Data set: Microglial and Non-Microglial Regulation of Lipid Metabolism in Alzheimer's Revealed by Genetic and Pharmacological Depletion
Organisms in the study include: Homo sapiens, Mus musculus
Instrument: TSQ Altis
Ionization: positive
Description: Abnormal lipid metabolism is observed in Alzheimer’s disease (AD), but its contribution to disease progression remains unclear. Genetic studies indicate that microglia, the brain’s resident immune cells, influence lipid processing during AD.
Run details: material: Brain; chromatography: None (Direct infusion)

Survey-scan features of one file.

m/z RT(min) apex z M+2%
807.9 1.00 3.1e5 - -
905.7 1.00 3.0e5 - -
709.2 1.00 2.7e5 - -
987.0 1.00 2.4e5 - -
964.4 1.00 2.3e5 - -
610.8 5.02 3.8e5 - -
938.6 5.02 3.6e5 - -
659.0 5.02 2.5e5 - -
980.4 5.03 3.3e5 - -
822.8 5.03 3.2e5 - -
711.7 5.04 3.4e5 - -
971.7 5.04 2.9e5 - -
885.3 5.04 2.8e5 - -
989.5 5.04 2.7e5 - -
919.6 5.04 2.6e5 - -
970.6 5.07 2.8e5 - -
880.2 5.07 2.3e5 - -
927.1 5.07 2.3e5 - -
900.5 5.08 3.3e5 - -
997.1 5.08 2.9e5 - -
893.6 5.08 2.8e5 - -
615.6 5.08 2.8e5 - -
990.5 5.08 2.7e5 - -
705.9 5.10 3.3e5 - -
925.7 5.10 3.0e5 - -
906.8 5.10 3.0e5 - -
844.9 5.11 3.5e5 - -
623.1 5.11 3.2e5 - -
962.0 5.11 3.1e5 1 -
982.5 5.11 2.9e5 - -
905.2 5.11 2.8e5 - -
945.1 5.11 2.1e5 - -
635.0 5.12 3.7e5 - -
746.0 5.12 3.6e5 - -
870.3 5.12 3.5e5 - -
644.8 5.12 3.2e5 - -
665.1 5.12 3.2e5 - -
878.6 5.12 2.9e5 - -
862.1 5.12 2.8e5 - -
908.0 5.12 2.8e5 - -
